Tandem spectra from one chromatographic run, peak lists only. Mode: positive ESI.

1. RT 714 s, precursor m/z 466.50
strong (>30%): 466.50
medium (5-30%): 270.28 256.27 466.85 172.18 102.09 129.99 207.96 362.19 408.45 401.22 138.64 177.10 226.96

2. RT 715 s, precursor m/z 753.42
strong (>30%): 685.43 686.44
medium (5-30%): 226.95 687.45 709.38 711.37 753.63 753.54 710.40 430.92 361.21 144.00 158.96 362.92

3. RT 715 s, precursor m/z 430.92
strong (>30%): 226.95
medium (5-30%): 158.97 362.93 429.32 429.16 227.09 159.96 287.34 227.96 312.30 428.22 428.27 428.32 429.37

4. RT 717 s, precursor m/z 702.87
strong (>30%): 430.92 226.95 498.90
medium (5-30%): 362.93 566.89 158.96 495.27 551.32 699.48 663.45 431.91 567.90 228.95 363.92

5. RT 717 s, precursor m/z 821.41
strong (>30%): 685.44 686.44 226.95
medium (5-30%): 163.12 687.44 161.11 135.01 164.14 495.28 158.11 726.47 362.92 198.96 498.91

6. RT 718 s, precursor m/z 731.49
strong (>30%): 686.44 687.44
medium (5-30%): 688.45 728.01 685.44
weak (<5%): 728.51 727.51 430.91 689.44 362.93 226.95 728.47

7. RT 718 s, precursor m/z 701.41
strong (>30%): 701.41 430.91 226.95 362.93 158.96 566.89
medium (5-30%): 698.49 498.91 228.96 431.92 698.99 699.49 699.57 567.89

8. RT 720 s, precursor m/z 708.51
strong (>30%): 708.51 663.45 495.26 664.46 551.33 496.27
medium (5-30%): 439.20 552.33 665.46 607.39 608.39 226.95 705.48 497.26

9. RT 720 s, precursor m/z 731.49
strong (>30%): 686.44 687.44
medium (5-30%): 688.45 728.00 685.43 727.51 362.92 729.00 226.95 430.91 158.96
weak (<5%): 689.44 728.51 698.99

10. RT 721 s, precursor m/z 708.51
strong (>30%): 708.51 663.45 495.26
medium (5-30%): 664.46 551.33 496.27 439.20 552.33 665.45 430.91 705.48 607.39 440.21 498.90

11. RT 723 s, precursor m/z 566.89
strong (>30%): 226.95 430.91 362.93 294.94
medium (5-30%): 158.96 566.62 564.62 363.93 520.58 498.90 227.95 265.96 230.92 431.92

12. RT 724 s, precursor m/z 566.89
strong (>30%): 226.95 362.93 430.91
medium (5-30%): 294.94 158.96 564.61 431.92 240.26 566.62 363.93 242.97 301.21 268.30 229.07

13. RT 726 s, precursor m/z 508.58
strong (>30%): 508.58
medium (5-30%): 226.95 362.93 371.16 158.97
weak (<5%): 506.57 508.33 439.15 469.85 440.16 306.89 374.89 284.30 508.69

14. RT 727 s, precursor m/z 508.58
strong (>30%): 508.58
medium (5-30%): 226.95
weak (<5%): 304.91 115.11 508.33 255.28 235.13 371.16 172.12 280.29 381.35 203.11 394.52 506.57

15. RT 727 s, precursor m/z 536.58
strong (>30%): 536.58
medium (5-30%): 265.96 254.28 534.60 282.28
weak (<5%): 128.11 536.47 268.31 227.96 505.86 56.70 284.29 518.56 536.72

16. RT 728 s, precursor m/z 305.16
strong (>30%): 305.16
medium (5-30%): 303.15 47.56 210.18 288.33 261.15 116.90 268.74 235.13 303.10 305.21

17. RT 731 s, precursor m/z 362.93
strong (>30%): 226.95 158.96
medium (5-30%): 227.96 363.17 362.69 363.20 361.20
weak (<5%): 173.23 61.26 309.10 293.21 306.19 361.11 77.78

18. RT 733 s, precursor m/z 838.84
strong (>30%): 226.95 702.86 566.89
medium (5-30%): 430.91 634.88 362.93 498.91 770.85 227.96 294.94 158.96 838.83 127.61 320.87

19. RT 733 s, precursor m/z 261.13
strong (>30%): 261.13
medium (5-30%): 178.09 85.75 261.17 259.03 259.29 254.57 259.13 136.76 171.06 190.89 173.27

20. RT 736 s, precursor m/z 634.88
strong (>30%): 226.95 362.93 430.92 158.96
medium (5-30%): 294.94 632.44 631.44 98.87 498.90 634.87 482.53 432.93 227.96 292.96

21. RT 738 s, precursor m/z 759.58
strong (>30%): 757.03 757.52 756.53 759.57 758.03
medium (5-30%): 226.95 535.33 648.45 556.86 647.45 757.59 517.31 674.54 727.51

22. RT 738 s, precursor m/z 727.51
strong (>30%): 685.44 686.43
medium (5-30%): 687.44 727.46 727.51 158.96 657.37 727.62
weak (<5%): 226.95 725.52 272.20 430.91 685.83 725.95

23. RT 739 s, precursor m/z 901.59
strong (>30%): 226.95 623.29 634.88
medium (5-30%): 901.57 430.91 897.70 566.89 158.96 898.69 498.90 362.93 607.27 477.22 550.25

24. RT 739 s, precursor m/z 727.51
strong (>30%): 685.43 686.44
medium (5-30%): 687.44 727.51 226.95 688.44
weak (<5%): 724.66 367.90 727.77 686.82 284.32 727.46 439.15 725.03

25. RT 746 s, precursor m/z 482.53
strong (>30%): 482.53
medium (5-30%): 480.52 480.55 482.45 254.29 295.12 254.14 482.80 268.30 185.80 258.28 255.29 482.30 184.90

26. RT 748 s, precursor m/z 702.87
strong (>30%): 226.95 430.91 362.93 158.96
medium (5-30%): 498.91 566.88 294.94 227.95 634.87 562.86 363.93 635.88 159.01 431.92

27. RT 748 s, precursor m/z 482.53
strong (>30%): 482.53
medium (5-30%): 254.28 480.51 258.28 480.55 371.17 345.09 482.19 475.55 311.35 350.01 241.28 336.92 482.80

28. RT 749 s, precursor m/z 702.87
strong (>30%): 430.91 226.95 362.93 158.96 566.88
medium (5-30%): 498.90 431.92 432.92 698.99 495.27 363.92 499.91 265.97 702.55

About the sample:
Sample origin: Cyanobacteria
MS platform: maXis
Preparation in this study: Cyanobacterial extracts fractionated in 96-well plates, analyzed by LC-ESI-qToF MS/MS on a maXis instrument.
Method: LC-ESI-qToF MS/MS, maXis
Data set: Cyanobacteria
